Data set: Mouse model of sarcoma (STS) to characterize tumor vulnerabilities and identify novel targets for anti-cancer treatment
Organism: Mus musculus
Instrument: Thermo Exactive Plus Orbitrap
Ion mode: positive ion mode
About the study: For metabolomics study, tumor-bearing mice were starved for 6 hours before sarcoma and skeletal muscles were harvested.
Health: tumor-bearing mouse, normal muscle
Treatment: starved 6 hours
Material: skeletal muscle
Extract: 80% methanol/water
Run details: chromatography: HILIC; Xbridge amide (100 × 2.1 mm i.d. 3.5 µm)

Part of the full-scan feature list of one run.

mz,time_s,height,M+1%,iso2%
163.978,435,5.5e5,-,-
761.109,435,5.2e5,57,-
182.081,436,5.9e6,11,-
74.097,436,3.7e6,4,-
72.081,436,1.6e6,-,-
165.055,436,1.5e6,12,59
814.104,436,1.1e6,76,20
760.110,436,5.5e5,-,-
80.964,436,4.9e5,-,-
126.027,438,3.7e6,-,-
136.076,438,1.9e6,8,-
126.037,438,1.1e6,-,-
252.035,438,9.6e5,-,-
123.044,438,7.2e5,-,-
126.009,438,5.2e5,-,-
126.069,438,4.9e5,-,-
243.101,439,1.6e6,-,-
395.025,439,8.3e5,-,-
270.010,439,6.3e5,-,-
126.031,439,5.3e5,-,-
388.034,439,4.8e5,30,-
72.081,440,4.4e6,5,-
104.071,440,1.1e6,3,-
493.131,440,5.6e5,-,-
288.984,440,5.4e5,-,-
262.165,441,3.7e6,13,-
189.018,441,1.1e6,13,-
204.995,441,8.2e5,-,-
163.969,441,6.9e5,-,-
174.149,442,2.3e6,10,-
70.065,442,2.0e6,8,-
130.086,442,7.4e5,-,-
204.123,443,3.6e8,10,1
116.071,443,4.2e7,6,-
407.239,443,2.7e6,18,-
138.055,443,1.5e6,-,-
144.102,443,6.7e5,8,-
98.975,444,3.8e6,-,-
85.029,444,3.0e6,5,-
72.081,444,2.5e6,-,-
130.086,444,2.1e6,8,-
226.105,444,1.7e6,9,-
165.051,444,1.6e6,6,-
205.121,444,1.4e6,-,-
214.039,444,7.1e5,-,-
145.050,444,6.2e5,8,-
140.002,446,2.9e6,5,-
124.025,446,2.7e6,11,-
70.065,446,2.1e6,8,-
432.271,446,2.1e6,22,-
74.097,446,6.2e5,-,-
457.303,447,1.4e6,24,-
251.137,447,8.9e5,10,-
198.098,447,8.2e5,5,-
118.123,447,5.6e5,-,-
229.155,448,1.4e8,12,1
230.152,448,1.1e6,-,-
203.053,449,2.3e7,6,1
205.068,449,3.6e6,6,-
279.039,449,9.3e5,9,-
383.116,449,9.1e5,15,-
263.061,449,8.2e5,14,16
248.149,451,1.5e7,12,-
241.155,451,6.4e6,13,1
219.027,451,2.4e6,6,7
127.098,451,1.0e6,6,-
332.164,451,8.7e5,15,5
142.035,452,2.0e6,4,13
252.078,452,9.9e5,-,-
268.052,452,7.0e5,-,-
328.057,452,6.0e5,-,-
241.011,453,2.5e6,6,1
306.076,453,8.9e5,8,-
218.139,453,8.0e5,10,-
158.013,453,7.1e5,5,-
230.096,454,6.3e6,9,5
88.076,454,4.5e6,8,-
262.129,454,8.5e5,-,-
259.022,454,7.7e5,-,-
186.106,454,6.7e5,9,-
328.223,454,5.7e5,15,-
98.984,455,1.2e7,0,2
118.086,455,8.1e6,-,-
560.079,455,2.7e6,17,5
215.139,455,5.0e5,12,-
348.071,457,5.4e7,11,2
88.076,457,7.4e6,5,-
136.062,457,2.3e6,5,-
345.035,457,1.3e6,14,-
695.134,457,8.3e5,-,-
196.097,457,6.1e5,-,-
198.124,457,5.0e5,-,-
173.021,458,1.8e7,3,1
248.113,458,3.1e6,11,-
194.118,458,1.2e6,10,-
171.005,458,9.8e5,-,-
247.094,458,7.5e5,-,-
195.003,458,7.0e5,-,-
608.089,458,6.6e5,-,-
241.049,458,5.4e5,-,-
